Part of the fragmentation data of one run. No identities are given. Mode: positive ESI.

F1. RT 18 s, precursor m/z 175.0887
vs over 50%: 70.014 | s 15 to 50%: 130.059, 116.031, 84.034 | m 4 to 15%: 175.089, 158.058, 110.029, 86.049, 72.030, 71.017

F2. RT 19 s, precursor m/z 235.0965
vs over 50%: 235.096, 110.030 | m 4 to 15%: 217.084, 207.099, 166.030, 162.071, 154.040, 92.999, 83.012, 82.004

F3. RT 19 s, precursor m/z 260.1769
vs over 50%: 84.033 | s 15 to 50%: 147.078, 130.048, 129.064, 86.049 | m 4 to 15%: 155.048, 130.012, 116.945, 98.931, 83.997

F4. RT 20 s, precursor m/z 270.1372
vs over 50%: 211.083 | s 15 to 50%: 270.138, 183.084, 165.071, 141.030 | m 4 to 15%: 212.086, 210.099, 156.044, 110.030, 98.016

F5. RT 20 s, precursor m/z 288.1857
vs over 50%: 175.089 | s 15 to 50%: 288.186, 158.060, 116.030, 86.049 | m 4 to 15%: 156.080, 152.023, 136.025, 130.060, 70.014

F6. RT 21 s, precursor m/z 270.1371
vs over 50%: 211.082 | s 15 to 50%: 165.070, 141.030 | m 4 to 15%: 270.138, 212.086, 210.098, 183.084, 120.041, 110.030, 98.015

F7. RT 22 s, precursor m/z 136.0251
vs over 50%: 136.025, 118.995 | s 15 to 50%: 91.978 | m 4 to 15%: 119.998, 109.009, 93.995 | w up to 4%: 121.026, 91.008

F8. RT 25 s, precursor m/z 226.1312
vs over 50%: 209.103, 154.040, 125.032 | s 15 to 50%: 181.104, 84.033 | m 4 to 15%: 211.118, 210.107, 153.032, 112.035, 70.014

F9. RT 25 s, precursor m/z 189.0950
vs over 50%: 86.049 | s 15 to 50%: 84.033 | m 4 to 15%: 120.041, 110.030, 103.011, 70.014 | w up to 4%: 130.050

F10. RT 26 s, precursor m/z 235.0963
vs over 50%: 110.029 | s 15 to 50%: 235.096, 155.048 | m 4 to 15%: 217.083, 207.097, 162.071, 84.033, 83.012, 82.004, 70.014

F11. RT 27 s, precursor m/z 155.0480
vs over 50%: 155.048, 70.014 | s 15 to 50%: 127.048, 84.993, 82.017 | m 4 to 15%: 153.032, 99.047, 98.016, 83.023 | w up to 4%: 110.019

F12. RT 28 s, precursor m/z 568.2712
vs over 50%: 568.273, 244.107, 155.048, 127.048 | s 15 to 50%: 511.247, 414.190, 325.136, 286.123, 268.110, 189.059

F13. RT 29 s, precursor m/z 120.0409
vs over 50%: 103.011 | s 15 to 50%: 105.002, 95.004, 91.009 | m 4 to 15%: 120.040, 118.024, 104.015, 102.003, 76.989

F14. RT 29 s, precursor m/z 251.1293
vs over 50%: 195.085, 110.029 | s 15 to 50%: 251.130, 178.104, 167.086, 125.032 | m 4 to 15%: 194.101, 166.030, 120.041, 98.016

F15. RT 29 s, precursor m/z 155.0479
vs over 50%: 155.048, 70.014 | s 15 to 50%: 127.048, 84.992, 82.016 | m 4 to 15%: 150.935, 132.920, 99.048, 98.016, 72.886

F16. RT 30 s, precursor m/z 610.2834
vs over 50%: 610.285, 286.122, 155.048, 127.048 | s 15 to 50%: 553.260, 456.203, 422.196, 325.137, 268.111, 189.059

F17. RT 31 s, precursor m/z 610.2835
vs over 50%: 610.285, 286.122, 155.048, 127.049 | s 15 to 50%: 553.260, 456.203, 422.196, 325.136, 268.111, 189.059

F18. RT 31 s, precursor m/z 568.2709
vs over 50%: 568.273, 244.108, 155.048, 127.048 | s 15 to 50%: 511.247, 414.190, 286.122, 268.110, 189.059 | m 4 to 15%: 325.136

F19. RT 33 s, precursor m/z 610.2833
vs over 50%: 610.285, 286.122, 155.048, 127.048 | s 15 to 50%: 553.260, 456.203, 422.196, 325.136, 268.110, 189.059

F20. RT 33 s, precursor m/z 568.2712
vs over 50%: 568.272, 244.107, 155.048, 127.048 | s 15 to 50%: 511.247, 414.190, 325.137, 286.122, 268.110, 189.059

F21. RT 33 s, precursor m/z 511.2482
vs over 50%: 187.079, 155.048, 127.048 | s 15 to 50%: 511.251, 454.224, 357.165, 325.136, 268.111, 244.108 | m 4 to 15%: 70.014

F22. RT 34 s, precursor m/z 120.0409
vs over 50%: 103.011 | s 15 to 50%: 120.042, 105.001, 102.003, 95.004, 91.009 | m 4 to 15%: 118.024, 104.013, 92.013, 76.990

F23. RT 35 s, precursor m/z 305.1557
vs over 50%: 129.064, 110.029 | s 15 to 50%: 251.130, 235.098, 223.131, 166.030, 156.044, 116.030, 84.033, 70.014

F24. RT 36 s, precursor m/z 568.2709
vs over 50%: 568.272, 244.108, 155.048, 127.048 | s 15 to 50%: 511.248, 414.190, 325.137, 286.122, 268.110 | m 4 to 15%: 70.014

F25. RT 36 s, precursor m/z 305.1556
vs over 50%: 129.064, 110.029 | s 15 to 50%: 251.130, 235.097, 223.132, 166.029, 116.030, 86.049, 84.033, 70.014

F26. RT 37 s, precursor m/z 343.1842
vs over 50%: 187.079, 127.048 | s 15 to 50%: 244.108, 155.048, 70.014 | m 4 to 15%: 227.079, 188.083, 129.064, 110.029, 84.033

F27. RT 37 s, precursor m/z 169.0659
vs over 50%: 169.066, 70.014 | s 15 to 50%: 152.037, 141.066, 134.023, 130.028, 121.044, 98.016, 96.036, 71.993

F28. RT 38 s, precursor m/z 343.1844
vs over 50%: 187.079, 127.048 | s 15 to 50%: 244.108, 155.048, 70.014 | m 4 to 15%: 227.080, 188.083, 129.065, 110.030, 72.030

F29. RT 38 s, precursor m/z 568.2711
vs over 50%: 568.272, 244.108, 155.048, 127.048 | s 15 to 50%: 511.248, 414.190, 325.137, 268.110, 189.058 | m 4 to 15%: 70.014

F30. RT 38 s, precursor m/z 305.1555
vs over 50%: 129.064, 110.030 | s 15 to 50%: 251.130, 166.029, 156.044, 127.048, 116.030, 86.050, 84.033, 70.014

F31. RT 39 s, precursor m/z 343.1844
vs over 50%: 187.079, 127.048 | s 15 to 50%: 244.108, 155.049, 70.014 | m 4 to 15%: 227.079, 188.082, 129.064, 110.030, 72.030

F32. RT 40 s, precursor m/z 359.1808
vs over 50%: 189.059 | s 15 to 50%: 143.082, 86.013 | m 4 to 15%: 190.062, 155.048, 129.064, 127.048, 110.029, 86.049 | w up to 4%: 70.014

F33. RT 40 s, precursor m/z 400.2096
vs over 50%: 244.108, 155.048, 127.048 | s 15 to 50%: 301.135, 226.095, 169.066, 141.067, 129.064, 70.014 | m 4 to 15%: 157.064

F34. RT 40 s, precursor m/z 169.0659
vs over 50%: 169.066, 134.023, 70.014 | s 15 to 50%: 152.036, 141.067, 130.030, 98.016, 96.036, 71.993 | m 4 to 15%: 121.040

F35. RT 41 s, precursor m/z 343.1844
vs over 50%: 187.079 | s 15 to 50%: 244.108, 155.048, 127.048, 70.014 | m 4 to 15%: 188.082, 157.064, 129.064, 110.029, 72.030

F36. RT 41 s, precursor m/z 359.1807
vs over 50%: 189.059 | s 15 to 50%: 143.082, 86.013 | m 4 to 15%: 190.062, 155.048, 129.064, 127.048, 86.049 | w up to 4%: 244.108, 110.029

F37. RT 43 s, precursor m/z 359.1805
vs over 50%: 189.059 | s 15 to 50%: 143.082, 86.049, 86.013 | m 4 to 15%: 244.108, 190.063, 129.065, 127.048, 110.030, 70.014

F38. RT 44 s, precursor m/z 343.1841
vs over 50%: 187.079, 127.048 | s 15 to 50%: 244.108, 155.048, 129.064, 110.030, 70.014 | m 4 to 15%: 120.041, 86.049, 84.033

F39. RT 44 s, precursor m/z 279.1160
vs over 50%: 136.039 | s 15 to 50%: 119.009, 116.030, 91.008 | m 4 to 15%: 137.043, 129.064, 120.041, 110.030, 84.033, 70.014

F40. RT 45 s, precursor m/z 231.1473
vs over 50%: 86.049, 70.014 | m 4 to 15%: 129.065, 120.041, 116.030, 110.029, 87.053, 84.032, 72.030, 69.018

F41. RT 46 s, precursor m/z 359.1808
vs over 50%: 189.059 | s 15 to 50%: 244.108, 143.083, 129.064, 86.049, 86.013 | m 4 to 15%: 147.042, 127.048, 110.029, 70.014

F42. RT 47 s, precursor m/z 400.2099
vs over 50%: 244.108, 155.048, 127.048 | s 15 to 50%: 301.135, 226.095, 169.103, 169.066, 141.067, 70.014 | m 4 to 15%: 254.129

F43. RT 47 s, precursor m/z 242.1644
vs over 50%: 225.136, 141.067, 113.066 | s 15 to 50%: 197.138, 170.074, 152.109, 112.993, 112.035, 86.049, 84.033

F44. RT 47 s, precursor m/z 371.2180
vs over 50%: 371.219, 197.102, 173.062, 147.078, 130.049 | s 15 to 50%: 129.064, 129.028, 86.049, 84.033, 70.014

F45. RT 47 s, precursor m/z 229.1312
vs over 50%: 141.067, 116.031, 86.049, 70.014 | s 15 to 50%: 113.066, 110.029, 84.033 | m 4 to 15%: 211.084, 84.992, 72.029

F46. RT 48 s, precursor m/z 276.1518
vs over 50%: 259.124, 175.057, 120.041, 91.008 | s 15 to 50%: 231.126, 186.099, 136.039, 112.993, 112.035, 84.033

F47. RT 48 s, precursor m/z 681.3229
vs over 50%: 681.325, 553.261, 511.248, 286.122 | s 15 to 50%: 456.201, 414.190, 347.159, 244.109, 230.090, 191.090

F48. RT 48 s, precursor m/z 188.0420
vs over 50%: 143.037, 118.025 | s 15 to 50%: 146.025, 144.045, 142.029, 117.018, 115.013, 91.008 | m 4 to 15%: 170.029, 119.028

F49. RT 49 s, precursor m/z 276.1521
vs over 50%: 259.124, 175.056, 120.041, 91.008 | s 15 to 50%: 231.126, 186.099, 136.039, 112.993, 112.034, 84.033

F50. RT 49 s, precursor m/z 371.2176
vs over 50%: 371.218, 197.101, 147.078, 130.049 | s 15 to 50%: 173.061, 129.064, 129.027, 86.049, 84.033, 83.996

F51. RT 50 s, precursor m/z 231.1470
vs over 50%: 86.049, 72.030 | s 15 to 50%: 116.030, 110.028, 84.034, 70.014 | m 4 to 15%: 159.059, 156.043, 132.063, 120.041

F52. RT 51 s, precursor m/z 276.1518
vs over 50%: 259.124, 175.056, 120.041, 91.008 | s 15 to 50%: 231.125, 186.099, 156.044, 136.039, 110.030, 84.033

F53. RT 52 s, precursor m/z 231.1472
vs over 50%: 86.049 | s 15 to 50%: 116.030, 72.030, 70.014 | m 4 to 15%: 159.060, 150.936, 120.041, 110.029, 87.053, 84.034

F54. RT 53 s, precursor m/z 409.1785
vs over 50%: 188.043 | s 15 to 50%: 205.072, 146.025 | m 4 to 15%: 189.046, 159.059, 144.046

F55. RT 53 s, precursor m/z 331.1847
vs over 50%: 129.064 | s 15 to 50%: 175.084, 157.064, 149.026, 110.030, 86.050, 84.034, 72.030, 70.014 | m 4 to 15%: 120.041

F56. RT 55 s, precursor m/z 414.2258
vs over 50%: 188.042 | s 15 to 50%: 244.107, 205.071, 187.079, 155.048, 146.025, 143.082, 127.048 | m 4 to 15%: 129.064, 70.014

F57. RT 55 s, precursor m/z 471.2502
vs over 50%: 301.134, 244.108, 226.095, 155.048, 127.048 | s 15 to 50%: 189.058, 169.066, 143.082, 129.065, 70.014

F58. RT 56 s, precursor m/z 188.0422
vs over 50%: 143.037, 118.025 | s 15 to 50%: 146.025, 144.045, 142.029, 117.017, 115.013, 91.008 | m 4 to 15%: 170.029, 119.028

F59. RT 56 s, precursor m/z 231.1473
vs over 50%: 116.030, 86.049 | s 15 to 50%: 72.030, 70.014 | m 4 to 15%: 130.029, 129.063, 120.042, 117.033, 110.030, 84.033

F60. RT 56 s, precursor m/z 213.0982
vs over 50%: 213.098, 170.037, 114.013, 86.013 | s 15 to 50%: 185.100, 167.087, 150.935, 139.087, 122.057, 72.030

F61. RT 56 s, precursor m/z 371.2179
vs over 50%: 371.218, 197.101, 147.078, 130.048, 129.064 | s 15 to 50%: 203.077, 155.048, 86.049, 84.033, 83.997

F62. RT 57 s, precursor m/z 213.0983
vs over 50%: 213.098, 170.038, 86.013 | s 15 to 50%: 185.100, 150.935, 139.087, 122.057, 114.014, 72.030, 67.997

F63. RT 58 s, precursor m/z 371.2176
vs over 50%: 371.218, 197.101, 147.079, 130.048, 129.064, 86.049, 84.033 | s 15 to 50%: 203.076, 155.049, 127.048

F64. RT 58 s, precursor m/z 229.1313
vs over 50%: 116.030, 86.049 | s 15 to 50%: 141.067, 110.030, 70.014 | m 4 to 15%: 120.041, 117.032, 113.066, 84.033, 72.030

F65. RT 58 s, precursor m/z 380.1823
vs over 50%: 156.044, 110.030 | s 15 to 50%: 380.182, 197.102 | m 4 to 15%: 157.047, 136.039, 120.041, 111.032, 86.049, 83.997

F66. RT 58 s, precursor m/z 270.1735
vs over 50%: 211.119, 183.121 | s 15 to 50%: 270.174, 166.091, 98.016 | m 4 to 15%: 212.122, 184.123, 141.066, 138.091, 86.049

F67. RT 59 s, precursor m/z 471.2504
vs over 50%: 244.107, 155.048, 127.048 | s 15 to 50%: 301.135, 226.095, 189.059, 169.066, 143.082, 129.065, 70.013

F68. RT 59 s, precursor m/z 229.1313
vs over 50%: 116.030, 86.049 | s 15 to 50%: 70.014 | m 4 to 15%: 141.068, 120.041, 117.034, 113.066, 110.029, 84.034, 72.030

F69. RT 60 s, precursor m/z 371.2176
vs over 50%: 371.218, 197.102, 147.078, 130.049, 129.064, 86.049, 84.033 | s 15 to 50%: 203.077, 127.049, 83.997

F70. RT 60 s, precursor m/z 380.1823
vs over 50%: 156.044, 110.030 | s 15 to 50%: 380.182, 197.101 | m 4 to 15%: 269.143, 157.048, 129.065, 111.032, 86.049, 83.996

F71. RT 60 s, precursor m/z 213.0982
vs over 50%: 213.098, 170.038, 150.934, 139.086, 122.058, 86.013 | s 15 to 50%: 185.101, 132.921, 114.013, 110.030

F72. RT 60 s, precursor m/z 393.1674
vs over 50%: 189.059, 120.041 | s 15 to 50%: 177.072, 86.013 | m 4 to 15%: 190.061, 129.064, 121.044 | w up to 4%: 178.076, 136.039, 110.029

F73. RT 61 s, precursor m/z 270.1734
vs over 50%: 211.119, 183.120 | s 15 to 50%: 270.173, 98.016 | m 4 to 15%: 212.123, 184.124, 166.091, 141.067, 138.091, 113.066

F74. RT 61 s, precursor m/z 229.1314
vs over 50%: 116.030, 86.049 | s 15 to 50%: 70.014 | m 4 to 15%: 141.066, 129.065, 120.041, 117.034, 113.066, 110.030, 84.032

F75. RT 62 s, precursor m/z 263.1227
vs over 50%: 86.049 | s 15 to 50%: 110.029 | m 4 to 15%: 150.025, 132.994, 129.064, 120.040, 104.009, 87.054, 84.033, 69.018

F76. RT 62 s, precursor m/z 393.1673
vs over 50%: 189.059, 120.041 | s 15 to 50%: 177.072, 86.013 | m 4 to 15%: 190.062, 129.064, 121.044 | w up to 4%: 136.040, 110.030

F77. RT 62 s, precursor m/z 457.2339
vs over 50%: 244.108, 215.114, 155.048, 129.064, 127.048 | s 15 to 50%: 301.135, 226.096, 169.067, 157.064, 70.014

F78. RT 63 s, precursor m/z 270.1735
vs over 50%: 211.119, 183.120 | s 15 to 50%: 270.174, 141.067, 98.016 | m 4 to 15%: 212.122, 184.124, 166.091, 138.091, 113.066

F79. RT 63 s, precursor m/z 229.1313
vs over 50%: 116.030, 86.049 | s 15 to 50%: 70.014 | m 4 to 15%: 141.067, 129.064, 117.032, 113.066, 84.033 | w up to 4%: 84.992

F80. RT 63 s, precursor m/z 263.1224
vs over 50%: 86.049 | s 15 to 50%: 159.058, 70.014 | m 4 to 15%: 150.025, 144.046, 132.995, 132.044, 120.041, 110.030, 84.033

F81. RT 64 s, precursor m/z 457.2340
vs over 50%: 244.109, 215.115, 155.048, 129.064, 127.048 | s 15 to 50%: 301.135, 240.113, 226.095, 169.067, 70.014

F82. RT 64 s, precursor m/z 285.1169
vs over 50%: 110.030 | s 15 to 50%: 285.117, 212.093, 120.041 | m 4 to 15%: 268.090, 257.119, 188.043, 166.030, 146.025, 83.012

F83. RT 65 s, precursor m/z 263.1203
vs over 50%: 159.059, 70.014 | s 15 to 50%: 170.029, 144.045, 132.044, 120.041, 86.049 | m 4 to 15%: 142.030, 130.027, 110.030

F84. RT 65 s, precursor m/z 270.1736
vs over 50%: 211.119, 183.120 | s 15 to 50%: 270.174, 141.066, 98.016 | m 4 to 15%: 212.122, 184.123, 166.091, 138.091, 113.067

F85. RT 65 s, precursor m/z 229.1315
vs over 50%: 116.030, 86.049 | s 15 to 50%: 72.031, 70.013 | m 4 to 15%: 141.066, 117.034, 110.029, 84.992, 84.033 | w up to 4%: 87.054

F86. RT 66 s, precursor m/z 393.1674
vs over 50%: 189.059, 120.041 | s 15 to 50%: 177.072, 86.013 | m 4 to 15%: 190.062, 121.045

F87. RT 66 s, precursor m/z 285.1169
vs over 50%: 110.030 | s 15 to 50%: 285.117, 212.093, 120.041 | m 4 to 15%: 257.119, 213.097, 188.042, 166.030, 83.012, 82.005

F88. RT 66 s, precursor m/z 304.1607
vs over 50%: 245.107, 217.109 | s 15 to 50%: 304.161, 246.110, 200.080, 120.041, 98.016 | m 4 to 15%: 175.056, 172.081, 91.008

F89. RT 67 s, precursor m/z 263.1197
vs over 50%: 70.014 | s 15 to 50%: 170.030, 159.059, 144.045, 132.044, 130.028, 120.041, 86.050 | m 4 to 15%: 142.030, 110.029

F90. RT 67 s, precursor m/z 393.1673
vs over 50%: 189.059, 120.041 | s 15 to 50%: 177.072, 86.013 | m 4 to 15%: 190.062, 121.045 | w up to 4%: 129.065

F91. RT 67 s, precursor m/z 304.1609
vs over 50%: 245.107, 217.109 | s 15 to 50%: 304.161, 246.110, 200.080, 120.041, 98.016 | m 4 to 15%: 175.057, 172.081, 91.008

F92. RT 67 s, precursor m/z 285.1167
vs over 50%: 110.030 | s 15 to 50%: 285.118, 212.093, 120.041 | m 4 to 15%: 257.121, 188.043, 166.030, 83.012, 82.004, 70.014

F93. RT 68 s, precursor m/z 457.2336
vs over 50%: 244.108, 215.114, 155.048, 129.064, 127.049 | s 15 to 50%: 301.136, 229.132, 226.094, 189.059, 70.014

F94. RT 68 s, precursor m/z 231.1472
vs over 50%: 72.030 | s 15 to 50%: 116.030, 86.049, 70.014 | m 4 to 15%: 132.065 | w up to 4%: 117.032, 87.053, 73.033

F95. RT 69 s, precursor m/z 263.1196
vs over 50%: 159.059, 144.045, 70.014 | s 15 to 50%: 170.030, 132.043, 130.028, 120.041, 86.049 | m 4 to 15%: 142.029, 110.029

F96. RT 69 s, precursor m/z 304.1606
vs over 50%: 245.107, 217.109 | s 15 to 50%: 304.161, 200.080, 120.041, 98.016 | m 4 to 15%: 246.110, 218.113, 175.056, 172.081

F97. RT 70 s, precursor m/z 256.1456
vs over 50%: 244.144, 147.078, 127.048, 70.014 | s 15 to 50%: 183.119, 173.954, 155.047, 130.049, 129.064, 84.033

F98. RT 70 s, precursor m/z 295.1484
vs over 50%: 136.039, 120.041, 86.049 | s 15 to 50%: 182.052, 165.023, 110.029, 84.033 | m 4 to 15%: 129.064, 123.004, 70.013

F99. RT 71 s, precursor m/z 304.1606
vs over 50%: 245.107, 217.109 | s 15 to 50%: 304.161, 246.110, 200.081, 120.041, 98.016 | m 4 to 15%: 175.056, 110.029, 86.049

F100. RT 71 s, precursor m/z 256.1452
vs over 50%: 244.144, 70.014 | s 15 to 50%: 183.120, 155.048, 150.934, 147.078, 130.049, 129.065, 127.049, 84.032

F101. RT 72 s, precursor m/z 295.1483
vs over 50%: 136.039, 120.041, 86.049 | s 15 to 50%: 182.052, 165.023, 123.005, 110.030 | m 4 to 15%: 147.009, 129.064, 84.033

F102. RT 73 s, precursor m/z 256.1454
vs over 50%: 244.144, 70.014 | s 15 to 50%: 183.121, 155.048, 147.079, 130.048, 129.064, 127.048, 84.033 | m 4 to 15%: 226.132

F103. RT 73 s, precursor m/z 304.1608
vs over 50%: 245.107, 217.109 | s 15 to 50%: 304.161, 200.081, 120.041, 110.029, 98.016, 86.049 | m 4 to 15%: 246.111, 175.056

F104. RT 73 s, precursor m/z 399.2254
vs over 50%: 399.226, 197.101 | s 15 to 50%: 175.089, 158.060, 116.030, 86.050 | m 4 to 15%: 271.157, 155.048, 112.045, 70.014

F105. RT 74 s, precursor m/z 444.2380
vs over 50%: 244.108, 230.091 | s 15 to 50%: 442.256, 213.062, 173.098, 155.049, 147.042, 129.064, 86.049, 70.014

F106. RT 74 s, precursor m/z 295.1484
vs over 50%: 165.023, 136.039, 86.049 | s 15 to 50%: 182.052, 123.005, 120.041, 110.029 | m 4 to 15%: 147.009, 129.065, 119.010

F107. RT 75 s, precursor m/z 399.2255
vs over 50%: 399.226, 197.101, 158.060 | s 15 to 50%: 175.089, 116.030, 86.049 | m 4 to 15%: 271.159, 115.046, 112.045, 70.013

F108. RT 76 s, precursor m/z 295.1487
vs over 50%: 136.039, 86.049 | s 15 to 50%: 182.052, 165.023, 123.006, 120.041 | m 4 to 15%: 147.008, 129.064, 119.010, 110.029

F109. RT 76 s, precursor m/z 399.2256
vs over 50%: 399.226, 197.101 | s 15 to 50%: 175.089, 158.060, 116.030, 86.049 | m 4 to 15%: 271.157, 225.100, 112.046, 70.013

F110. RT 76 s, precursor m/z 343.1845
vs over 50%: 155.048, 127.048 | s 15 to 50%: 173.062, 70.013 | m 4 to 15%: 286.158, 183.120, 129.064, 128.051, 110.029, 86.049

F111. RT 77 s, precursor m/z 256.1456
vs over 50%: 244.144, 147.078, 127.048, 70.014 | s 15 to 50%: 183.120, 173.954, 155.047, 130.049, 129.064, 84.034

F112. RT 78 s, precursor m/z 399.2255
vs over 50%: 399.226, 197.101 | s 15 to 50%: 175.089, 158.060, 116.030, 86.049 | m 4 to 15%: 271.157, 115.046, 112.046, 70.013

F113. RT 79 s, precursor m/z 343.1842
vs over 50%: 155.048, 127.048 | s 15 to 50%: 173.061, 171.082, 86.049, 70.014 | m 4 to 15%: 284.123, 183.120, 130.027, 129.065

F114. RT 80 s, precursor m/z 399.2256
vs over 50%: 399.226, 197.101, 158.060 | s 15 to 50%: 175.089, 116.030, 86.049 | m 4 to 15%: 271.157, 198.104, 112.045, 70.014

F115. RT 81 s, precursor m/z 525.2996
vs over 50%: 525.300, 286.159, 197.102, 169.102 | s 15 to 50%: 436.247, 408.251, 337.173, 240.112, 155.048, 129.065

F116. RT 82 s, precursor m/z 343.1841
vs over 50%: 155.048, 127.049 | s 15 to 50%: 183.120, 173.061, 171.082, 86.049, 70.013 | m 4 to 15%: 284.122, 129.064, 110.029

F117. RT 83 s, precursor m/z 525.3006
vs over 50%: 525.299, 286.159, 197.102, 169.102, 155.048, 129.064 | s 15 to 50%: 337.175, 286.124, 240.113, 127.049

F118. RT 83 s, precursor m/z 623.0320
vs over 50%: 623.033, 540.003 | s 15 to 50%: 558.015, 477.985, 475.987 | m 4 to 15%: 541.005, 455.980, 415.964, 413.968, 393.962

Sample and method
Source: Paenibacillus peoriae
MS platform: impact HD
Sample: extract: methanol; strain: DSM 8320; setting: growth temperature 28 C; medium: DSMZ medium 1
Project: Untargeted LC-MS/MS bacterial exometabolome
Keywords: Natural products
